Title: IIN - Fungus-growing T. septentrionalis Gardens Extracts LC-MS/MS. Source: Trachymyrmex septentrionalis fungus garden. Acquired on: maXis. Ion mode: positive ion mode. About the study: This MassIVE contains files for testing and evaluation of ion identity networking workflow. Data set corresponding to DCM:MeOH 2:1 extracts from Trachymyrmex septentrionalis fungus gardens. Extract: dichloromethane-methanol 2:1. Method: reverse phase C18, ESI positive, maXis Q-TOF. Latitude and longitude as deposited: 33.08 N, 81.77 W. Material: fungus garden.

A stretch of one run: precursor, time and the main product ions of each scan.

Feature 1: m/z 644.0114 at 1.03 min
big peaks (30-100%): 602.020, 644.004. mid-size peaks (10-30%): 288.931, 309.108, 331.949, 474.002, 477.983, 521.698, 603.018. small peaks (0-10%): 268.925, 521.771, 542.001, 562.018, 582.006.

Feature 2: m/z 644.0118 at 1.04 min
big peaks (30-100%): 602.024, 644.010. mid-size peaks (10-30%): 224.941, 311.947, 420.061, 435.993, 522.010, 582.020, 583.026, 617.979, 619.973. small peaks (0-10%): 365.826, 519.995, 601.973.

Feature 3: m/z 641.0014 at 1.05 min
big peaks (30-100%): 582.018, 602.018. mid-size peaks (10-30%): 371.978, 396.933, 518.041, 520.742, 526.823, 539.998, 543.839, 550.075, 562.015, 583.006, 603.028, 630.989.

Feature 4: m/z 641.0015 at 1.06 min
big peaks (30-100%): 582.016, 602.023. mid-size peaks (10-30%): 214.994, 225.970, 306.857, 517.081, 538.009, 540.030, 562.007, 631.008. small peaks (0-10%): 190.081, 601.010, 603.018, 637.975.

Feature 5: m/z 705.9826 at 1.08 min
big peaks (30-100%): 602.018, 644.016, 705.978. mid-size peaks (10-30%): 267.012, 395.961, 487.149, 500.465, 502.798, 581.998, 592.286, 619.964, 639.947, 639.978, 685.955.

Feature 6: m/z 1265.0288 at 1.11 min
big peaks (30-100%): 644.007. mid-size peaks (10-30%): 309.211, 407.111, 484.802, 644.092, 645.021, 768.826, 1048.007. small peaks (0-10%): 380.174, 588.755, 644.975, 658.639, 1030.573, 1054.536.

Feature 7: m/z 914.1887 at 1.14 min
big peaks (30-100%): 293.174. mid-size peaks (10-30%): 294.173, 644.022. small peaks (0-10%): 176.100, 184.992, 290.026, 291.156, 356.915, 622.029, 646.040, 689.928.

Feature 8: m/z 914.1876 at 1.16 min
big peaks (30-100%): 293.174. mid-size peaks (10-30%): 291.160, 294.182, 644.009. small peaks (0-10%): 167.012, 294.209, 310.166, 554.884, 657.212, 677.985, 709.368, 750.794, 775.630, 838.590.

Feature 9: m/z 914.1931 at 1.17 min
big peaks (30-100%): 293.173, 294.175, 644.005. mid-size peaks (10-30%): 266.902, 291.161, 335.189, 462.030, 645.013. small peaks (0-10%): 200.896, 210.921, 292.157, 440.116, 466.798, 835.120.

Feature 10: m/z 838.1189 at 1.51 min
big peaks (30-100%): 622.028. mid-size peaks (10-30%): 144.080, 644.011. small peaks (0-10%): 203.055, 214.863, 217.070, 217.094, 409.229, 621.913, 623.017, 623.065, 624.036, 625.032, 711.925.

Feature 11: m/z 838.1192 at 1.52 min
big peaks (30-100%): 144.082, 622.029. mid-size peaks (10-30%): 217.100, 623.036. small peaks (0-10%): 218.117, 219.105, 269.989, 453.017, 581.996, 601.714, 602.032, 624.020, 625.042, 663.973.

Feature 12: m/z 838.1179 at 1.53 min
big peaks (30-100%): 217.094, 622.027. mid-size peaks (10-30%): 144.079, 540.007. small peaks (0-10%): 145.083, 176.939, 273.057, 405.959, 457.970, 527.663, 561.935, 644.020, 695.949, 776.023.

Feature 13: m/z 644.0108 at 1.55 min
big peaks (30-100%): 602.022, 644.012. mid-size peaks (10-30%): 235.974, 249.965, 639.974. small peaks (0-10%): 168.010, 451.719, 462.731, 515.070, 518.012, 530.026, 540.015, 617.989, 619.965.

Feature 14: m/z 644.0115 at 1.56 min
big peaks (30-100%): 602.027, 644.011. mid-size peaks (10-30%): 168.000, 212.923, 290.985, 303.014, 373.972, 539.967, 562.030, 582.014, 582.065, 602.074, 603.011, 637.966.

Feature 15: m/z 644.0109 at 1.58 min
big peaks (30-100%): 602.016, 644.014. mid-size peaks (10-30%): 290.934, 540.009, 582.007, 583.030. small peaks (0-10%): 285.981, 288.923, 336.850, 391.964, 394.006, 435.971, 518.034, 603.022.

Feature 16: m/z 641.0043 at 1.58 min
big peaks (30-100%): 602.021, 641.003. mid-size peaks (10-30%): 602.979, 603.036. small peaks (0-10%): 125.991, 383.976, 430.926, 440.967, 485.720, 540.953, 622.053, 623.024, 636.862, 637.974.

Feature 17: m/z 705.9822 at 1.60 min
big peaks (30-100%): 602.019, 644.008, 705.975. mid-size peaks (10-30%): 519.007, 529.129, 539.994, 582.001, 586.957, 623.033, 645.001, 685.961. small peaks (0-10%): 540.062, 610.651, 646.007.

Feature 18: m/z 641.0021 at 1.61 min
big peaks (30-100%): 602.020. mid-size peaks (10-30%): 213.126, 481.954, 517.998, 563.354, 578.962, 604.019. small peaks (0-10%): 282.899, 283.959, 420.210, 477.999, 558.013, 582.015, 603.016.

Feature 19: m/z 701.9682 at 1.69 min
big peaks (30-100%): 644.012. mid-size peaks (10-30%): 338.681, 463.405, 602.025. small peaks (0-10%): 247.994, 540.873, 558.779, 562.004, 582.019, 593.908, 645.987, 656.008, 685.958, 695.993.

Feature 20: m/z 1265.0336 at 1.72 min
big peaks (30-100%): 644.024, 645.018. mid-size peaks (10-30%): 538.696. small peaks (0-10%): 582.963, 644.910, 645.065, 646.029, 909.308, 1001.409, 1105.860, 1133.666, 1137.083, 1181.354, 1205.257.

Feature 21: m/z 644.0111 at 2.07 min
big peaks (30-100%): 582.020, 602.033, 644.019. mid-size peaks (10-30%): 331.906, 352.952, 367.809, 391.983, 415.957, 496.823, 521.982, 563.033, 601.975, 603.034, 623.021.

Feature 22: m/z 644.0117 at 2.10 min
big peaks (30-100%): 602.024, 644.004. mid-size peaks (10-30%): 168.007, 230.921, 286.943, 288.937, 290.921, 393.967, 517.992, 540.003, 582.017, 603.018, 604.030, 606.250.

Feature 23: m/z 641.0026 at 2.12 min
big peaks (30-100%): 602.024. mid-size peaks (10-30%): 325.900, 328.996, 331.117, 336.346, 538.024, 540.005, 641.011. small peaks (0-10%): 321.227, 455.985, 457.189, 518.007, 562.013, 603.020.

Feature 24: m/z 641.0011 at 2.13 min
big peaks (30-100%): 602.027. mid-size peaks (10-30%): 603.024, 640.997. small peaks (0-10%): 145.015, 290.991, 298.952, 474.356, 510.881, 540.009, 541.999, 582.496, 592.966, 604.000.

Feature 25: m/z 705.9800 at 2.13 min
big peaks (30-100%): 602.024, 644.016, 705.984. mid-size peaks (10-30%): 517.990, 553.942, 639.972. small peaks (0-10%): 187.122, 267.137, 315.113, 384.125, 390.974, 507.063, 645.006, 649.505.

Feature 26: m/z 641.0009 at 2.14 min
big peaks (30-100%): 602.020. mid-size peaks (10-30%): 641.003. small peaks (0-10%): 310.021, 313.868, 331.905, 370.858, 478.000, 505.813, 538.016, 540.000, 540.039, 603.020, 604.040, 622.019.

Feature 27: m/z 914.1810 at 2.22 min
big peaks (30-100%): 293.174, 644.022. mid-size peaks (10-30%): 251.939, 291.161, 291.196, 292.153, 294.179, 605.777, 713.972. small peaks (0-10%): 201.079, 283.000, 695.796, 724.668, 724.912.

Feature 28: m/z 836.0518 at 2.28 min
big peaks (30-100%): 215.028. mid-size peaks (10-30%): 216.029, 217.028. small peaks (0-10%): 143.989, 198.947, 215.080, 496.457, 564.269, 572.219, 636.923, 644.011, 691.233, 697.946, 714.961.

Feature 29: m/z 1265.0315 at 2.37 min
big peaks (30-100%): 644.018. mid-size peaks (10-30%): 217.025, 418.264, 497.877, 532.863, 640.950, 855.111, 877.800, 932.463, 1009.457, 1121.508, 1131.792. small peaks (0-10%): 547.901, 560.673.

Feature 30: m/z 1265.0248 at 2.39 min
big peaks (30-100%): 644.004. mid-size peaks (10-30%): 602.740, 645.018. small peaks (0-10%): 523.844, 540.701, 573.693, 628.694, 644.142, 747.747, 832.551, 902.637, 1078.624, 1082.463, 1177.279.

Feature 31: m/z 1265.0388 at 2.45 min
big peaks (30-100%): 644.009, 645.010. mid-size peaks (10-30%): 247.074, 387.065, 643.919, 647.015, 823.937, 840.374, 881.006. small peaks (0-10%): 542.792, 644.129, 714.981, 930.127, 1034.283.

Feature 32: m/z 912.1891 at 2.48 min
big peaks (30-100%): 291.155, 292.163, 293.172. mid-size peaks (10-30%): 274.880, 289.123, 291.213, 295.200, 406.803, 644.021, 887.864. small peaks (0-10%): 288.104, 450.785, 643.916, 663.195.

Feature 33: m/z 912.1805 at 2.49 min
big peaks (30-100%): 291.157, 292.161, 293.171, 644.018. mid-size peaks (10-30%): 294.177, 645.008. small peaks (0-10%): 248.915, 284.925, 295.192, 343.164, 481.209, 541.115, 546.891, 588.860.

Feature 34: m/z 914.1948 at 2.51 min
big peaks (30-100%): 291.156, 293.172, 644.011. mid-size peaks (10-30%): 645.021. small peaks (0-10%): 231.108, 262.947, 292.161, 293.234, 294.167, 479.499, 644.984, 646.021, 736.026, 897.836.

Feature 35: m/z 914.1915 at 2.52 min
big peaks (30-100%): 291.157, 293.174, 644.014. mid-size peaks (10-30%): 645.016. small peaks (0-10%): 271.109, 292.158, 294.181, 295.177, 409.070, 610.769, 645.889, 810.171.

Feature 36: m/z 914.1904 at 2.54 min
big peaks (30-100%): 291.159, 293.173. mid-size peaks (10-30%): 294.175, 644.018. small peaks (0-10%): 182.007, 266.034, 292.149, 293.105, 420.990, 520.503, 525.004, 593.587, 598.482, 656.059.

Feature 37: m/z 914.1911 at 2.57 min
big peaks (30-100%): 293.172. mid-size peaks (10-30%): 291.160, 294.176, 295.175, 644.014. small peaks (0-10%): 194.854, 212.996, 254.875, 493.015, 566.544, 622.044, 661.072, 695.976, 705.979.

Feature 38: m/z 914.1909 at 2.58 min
big peaks (30-100%): 293.173, 294.177. mid-size peaks (10-30%): 291.158, 644.019. small peaks (0-10%): 186.064, 291.083, 323.055, 331.227, 457.223, 622.044, 645.027, 648.145, 706.984, 766.170.

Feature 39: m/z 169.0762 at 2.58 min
big peaks (30-100%): 169.074. mid-size peaks (10-30%): 115.053.

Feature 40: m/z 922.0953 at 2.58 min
big peaks (30-100%): 301.073. mid-size peaks (10-30%): 302.080, 644.005. small peaks (0-10%): 146.066, 178.036, 303.074, 468.212, 569.043, 578.038, 639.827, 705.982, 706.986, 739.849, 764.981.

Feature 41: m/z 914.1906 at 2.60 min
big peaks (30-100%): 293.173. mid-size peaks (10-30%): 294.177, 644.013.

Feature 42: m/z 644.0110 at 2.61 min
big peaks (30-100%): 602.025, 639.961, 644.010. mid-size peaks (10-30%): 250.934, 297.989, 313.932, 383.085, 423.126, 455.979, 456.989, 519.995, 541.991, 582.024, 603.021.

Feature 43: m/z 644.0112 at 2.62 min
big peaks (30-100%): 602.021, 603.023, 644.011. mid-size peaks (10-30%): 270.783, 290.928, 299.036, 310.988, 331.953, 487.595, 507.148, 564.011, 582.014, 601.959, 640.991.

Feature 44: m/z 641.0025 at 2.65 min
big peaks (30-100%): 602.026. mid-size peaks (10-30%): 202.069, 233.077, 235.048, 320.993, 371.040, 395.073, 448.141, 475.708, 548.625, 603.015, 624.158, 640.997. small peaks (0-10%): 637.974.

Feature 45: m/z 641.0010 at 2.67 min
big peaks (30-100%): 602.021. mid-size peaks (10-30%): 398.044, 539.998, 582.016, 603.029, 603.201. small peaks (0-10%): 318.112, 363.068, 375.085, 394.988, 488.165, 543.123, 558.201, 622.008.

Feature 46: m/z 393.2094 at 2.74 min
big peaks (30-100%): 393.208. small peaks (0-10%): 118.041, 133.062, 151.991, 178.084, 212.010, 226.109, 230.162, 258.897, 280.978, 303.116, 321.004, 335.123, 370.255.

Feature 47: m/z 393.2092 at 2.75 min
big peaks (30-100%): 393.212. mid-size peaks (10-30%): 107.052. small peaks (0-10%): 124.997, 172.963, 193.058, 200.933, 246.098, 252.181, 258.063, 280.113, 300.979, 307.169, 311.146, 331.954.

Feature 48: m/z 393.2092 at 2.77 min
big peaks (30-100%): 393.209. mid-size peaks (10-30%): 157.002. small peaks (0-10%): 214.087, 229.010, 230.041, 238.152, 254.025, 257.060, 269.096, 291.939, 305.100, 310.944, 320.840, 322.113.

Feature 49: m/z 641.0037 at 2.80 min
big peaks (30-100%): 602.024. mid-size peaks (10-30%): 603.021, 641.002. small peaks (0-10%): 162.010, 269.937, 407.160, 432.965, 476.010, 506.799, 518.005, 538.023, 542.995, 562.026, 601.850.

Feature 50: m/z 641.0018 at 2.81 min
big peaks (30-100%): 602.023. mid-size peaks (10-30%): 562.015, 603.043, 641.002. small peaks (0-10%): 270.048, 333.173, 389.125, 428.062, 455.985, 539.999, 558.033, 560.191, 604.003, 622.245.

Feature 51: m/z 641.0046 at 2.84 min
big peaks (30-100%): 602.029, 603.019. mid-size peaks (10-30%): 298.974, 453.981, 557.878, 576.011. small peaks (0-10%): 192.070, 321.201, 432.971, 543.157, 582.013, 604.031, 617.974, 637.361.

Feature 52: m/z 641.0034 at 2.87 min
big peaks (30-100%): 602.021. mid-size peaks (10-30%): 455.983, 540.010. small peaks (0-10%): 319.990, 393.969, 403.167, 454.035, 459.986, 496.098, 517.996, 538.224, 602.100, 603.000, 603.033.

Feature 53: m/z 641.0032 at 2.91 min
big peaks (30-100%): 602.024. mid-size peaks (10-30%): 582.018, 641.001. small peaks (0-10%): 208.090, 318.991, 352.015, 429.048, 485.660, 515.774, 546.748, 571.189, 601.950, 603.025, 637.982.

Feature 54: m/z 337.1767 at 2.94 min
big peaks (30-100%): 144.104. mid-size peaks (10-30%): 140.089, 145.104, 151.062, 189.124, 191.971, 224.124, 250.905, 257.238, 257.285, 293.164, 326.080. small peaks (0-10%): 148.076, 257.799.

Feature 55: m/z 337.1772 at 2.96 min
big peaks (30-100%): 144.101. mid-size peaks (10-30%): 145.175, 175.039, 192.072, 224.132. small peaks (0-10%): 145.072, 214.827, 223.017, 231.141, 247.129, 250.906, 264.019, 274.089, 331.216.

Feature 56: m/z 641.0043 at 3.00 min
big peaks (30-100%): 602.025, 640.997. mid-size peaks (10-30%): 603.037. small peaks (0-10%): 148.035, 300.988, 303.723, 329.993, 518.010, 538.003, 539.993, 558.024, 562.017, 582.012, 619.957.

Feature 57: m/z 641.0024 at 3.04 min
big peaks (30-100%): 602.023. mid-size peaks (10-30%): 540.005, 582.006, 603.025, 640.999. small peaks (0-10%): 145.105, 295.186, 368.117, 416.006, 477.036, 497.760, 518.010, 519.013, 602.105.

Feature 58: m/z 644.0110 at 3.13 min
big peaks (30-100%): 602.017, 602.060, 619.972, 644.012. mid-size peaks (10-30%): 264.127, 393.936, 477.995, 517.927, 520.000, 582.006, 603.019, 604.029, 606.429, 637.971.

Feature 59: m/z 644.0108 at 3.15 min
big peaks (30-100%): 602.021, 644.018. mid-size peaks (10-30%): 123.998, 259.088, 310.988, 415.978, 448.910, 542.025, 582.003. small peaks (0-10%): 268.858, 289.987, 318.182, 501.052, 639.996.

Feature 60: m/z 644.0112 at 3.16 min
big peaks (30-100%): 602.024, 644.008. mid-size peaks (10-30%): 386.106, 455.997, 502.000. small peaks (0-10%): 153.106, 220.095, 266.111, 394.936, 406.983, 466.058, 525.121, 579.991, 639.974.

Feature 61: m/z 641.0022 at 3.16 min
big peaks (30-100%): 602.023, 603.034, 640.997. mid-size peaks (10-30%): 476.072, 540.003, 541.005, 552.304, 582.275. small peaks (0-10%): 289.056, 310.979, 341.241, 355.061, 563.521, 569.332.

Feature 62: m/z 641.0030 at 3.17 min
big peaks (30-100%): 602.023. mid-size peaks (10-30%): 373.977, 455.988, 603.043. small peaks (0-10%): 227.116, 233.004, 270.106, 449.760, 484.986, 582.019, 597.069, 602.984, 623.037, 636.326.

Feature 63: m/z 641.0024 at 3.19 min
big peaks (30-100%): 602.022. mid-size peaks (10-30%): 158.122, 582.017. small peaks (0-10%): 340.028, 370.178, 399.063, 488.771, 518.009, 520.014, 570.909, 581.969, 602.304, 602.997, 631.493.

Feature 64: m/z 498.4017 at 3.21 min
big peaks (30-100%): 209.165, 210.149, 435.334, 453.348, 454.352. mid-size peaks (10-30%): 228.161, 326.288, 336.224, 436.336, 455.349. small peaks (0-10%): 139.088, 214.126, 226.192, 437.348.

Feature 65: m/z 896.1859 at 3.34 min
big peaks (30-100%): 275.161, 644.013. mid-size peaks (10-30%): 140.986, 158.963, 273.152, 408.033, 498.093, 589.087, 622.024, 635.624, 645.026, 764.591, 766.174, 824.814.

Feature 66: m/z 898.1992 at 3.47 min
big peaks (30-100%): 277.178. mid-size peaks (10-30%): 278.179, 644.008. small peaks (0-10%): 278.135.

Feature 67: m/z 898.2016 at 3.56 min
big peaks (30-100%): 277.177. mid-size peaks (10-30%): 278.183, 644.017. small peaks (0-10%): 111.074, 129.036, 213.125, 250.063, 275.159, 277.136, 400.778, 402.110, 635.697, 670.614, 700.069.

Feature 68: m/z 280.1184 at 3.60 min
big peaks (30-100%): 178.049, 192.062, 234.115. mid-size peaks (10-30%): 165.055, 166.049. small peaks (0-10%): 148.884, 179.054, 181.112, 191.087, 192.101, 200.157, 201.053.

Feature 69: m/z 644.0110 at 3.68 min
big peaks (30-100%): 602.018, 603.026, 644.016. mid-size peaks (10-30%): 123.998, 303.209, 353.152, 397.148, 416.032, 501.018, 522.002, 538.005, 601.922, 639.980, 642.366.

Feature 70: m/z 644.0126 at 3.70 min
big peaks (30-100%): 602.023, 644.004. mid-size peaks (10-30%): 220.089, 330.177, 347.115, 352.899, 386.163, 410.985, 413.211, 440.198, 480.844, 484.979, 583.237, 641.960.

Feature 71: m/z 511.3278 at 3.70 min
big peaks (30-100%): 102.066, 133.086, 177.114. mid-size peaks (10-30%): 155.100, 196.933, 199.128, 201.001, 212.102, 243.150, 266.171, 297.182, 352.012, 369.122, 412.134.

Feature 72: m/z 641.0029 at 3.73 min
big peaks (30-100%): 602.024, 641.003. mid-size peaks (10-30%): 371.141, 423.690, 538.006, 544.692, 582.006, 603.039. small peaks (0-10%): 192.106, 290.980, 299.988, 332.998, 515.790, 602.889.

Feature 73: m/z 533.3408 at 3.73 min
big peaks (30-100%): 133.085. mid-size peaks (10-30%): 124.085, 155.096, 175.098, 177.109, 232.131. small peaks (0-10%): 135.138, 144.025, 199.131, 221.144, 303.152, 360.196, 497.313, 513.279.

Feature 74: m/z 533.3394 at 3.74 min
big peaks (30-100%): 133.085. mid-size peaks (10-30%): 131.072, 177.114. small peaks (0-10%): 115.072, 117.088, 124.086, 134.088, 140.068, 166.096, 219.126, 265.157, 287.138, 401.121, 491.013.

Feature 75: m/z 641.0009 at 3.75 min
big peaks (30-100%): 602.018. mid-size peaks (10-30%): 167.090, 200.958, 225.136, 343.219, 375.045, 424.143, 520.010, 538.300, 542.972, 562.114, 582.022, 602.188, 603.057.

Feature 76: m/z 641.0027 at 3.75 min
big peaks (30-100%): 602.023. mid-size peaks (10-30%): 476.759, 518.009, 540.004, 582.018, 603.014, 631.511, 641.005. small peaks (0-10%): 287.157, 375.023, 391.972, 542.198, 603.141, 618.280.

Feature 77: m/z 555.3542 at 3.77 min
big peaks (30-100%): 133.086, 177.112. mid-size peaks (10-30%): 102.067, 131.075, 144.074, 155.102, 168.106, 199.126, 221.149. small peaks (0-10%): 175.108, 198.079, 215.079, 343.156, 414.931.

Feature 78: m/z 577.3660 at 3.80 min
big peaks (30-100%): 133.087, 155.099, 177.115. mid-size peaks (10-30%): 124.079, 144.080, 175.049, 223.152, 233.789, 265.163, 309.200, 355.230, 405.032, 503.315, 571.324.

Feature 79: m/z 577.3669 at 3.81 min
big peaks (30-100%): 133.085, 177.112. mid-size peaks (10-30%): 102.068, 131.068, 134.086, 145.036, 166.090, 175.098, 199.129, 221.142, 309.190, 366.046, 372.178, 460.152.

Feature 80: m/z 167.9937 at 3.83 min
big peaks (30-100%): 109.012, 124.023, 135.014, 167.996. mid-size peaks (10-30%): 108.002, 110.019, 136.020. small peaks (0-10%): 125.021, 129.958, 135.999, 136.054, 137.030, 139.019.

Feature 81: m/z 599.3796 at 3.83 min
big peaks (30-100%): 133.085, 177.113. mid-size peaks (10-30%): 124.083, 155.099, 161.117, 188.108, 221.141, 265.167, 309.206, 481.267, 487.180, 558.059, 567.311, 575.718.

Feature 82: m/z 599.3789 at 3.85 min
big peaks (30-100%): 133.085, 177.112. mid-size peaks (10-30%): 113.059, 162.012, 166.922, 176.065, 199.124, 207.137, 219.124, 244.126, 281.078, 370.741, 398.253, 562.263.

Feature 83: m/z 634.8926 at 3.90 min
big peaks (30-100%): 133.086, 146.094, 177.112. mid-size peaks (10-30%): 134.087, 135.102, 159.102, 171.116, 221.137, 246.894, 259.015, 265.163, 332.146, 528.251, 533.056.

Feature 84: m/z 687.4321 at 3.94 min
big peaks (30-100%): 133.083, 177.111, 221.137. mid-size peaks (10-30%): 113.065, 144.079, 146.097, 155.071, 203.129, 218.099, 221.166, 222.143, 479.244, 501.969, 638.999.

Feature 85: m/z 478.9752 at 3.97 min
big peaks (30-100%): 133.085, 177.107. mid-size peaks (10-30%): 131.071, 144.073, 161.061, 178.119, 221.137, 225.128, 273.170, 282.900, 327.193, 336.092, 358.674, 412.158.

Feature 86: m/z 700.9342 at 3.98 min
big peaks (30-100%): 133.086, 644.008. mid-size peaks (10-30%): 132.074, 140.071, 146.091, 168.107, 200.132, 214.915, 216.925, 272.151, 602.011, 632.664, 640.950, 692.421.

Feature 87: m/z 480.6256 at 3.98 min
big peaks (30-100%): 133.087. mid-size peaks (10-30%): 102.067, 111.075, 124.082, 155.106, 189.073, 199.095, 210.119, 305.143, 393.208, 433.706, 435.224, 437.230, 465.189.

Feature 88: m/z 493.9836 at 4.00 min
big peaks (30-100%): 133.085, 177.111. mid-size peaks (10-30%): 102.064, 105.069, 173.111, 175.093, 177.082, 221.098, 221.133, 243.128, 251.089, 253.189, 299.165, 337.178.

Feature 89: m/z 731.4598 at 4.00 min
big peaks (30-100%): 133.087, 177.111. mid-size peaks (10-30%): 201.108, 284.124, 336.067, 337.138, 350.185, 353.223, 417.146, 471.026, 509.976, 685.647, 688.106, 731.469.

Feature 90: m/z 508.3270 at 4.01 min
big peaks (30-100%): 133.086, 177.111. mid-size peaks (10-30%): 113.062, 124.081, 146.092, 178.121, 196.088, 198.096, 221.137, 226.054, 376.666, 401.167, 415.139, 505.267.

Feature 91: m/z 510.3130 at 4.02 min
big peaks (30-100%): 130.048, 133.089, 177.115, 309.188. mid-size peaks (10-30%): 124.080, 169.072, 210.117, 237.068, 347.162, 359.223, 371.216, 375.220, 384.202, 415.141.
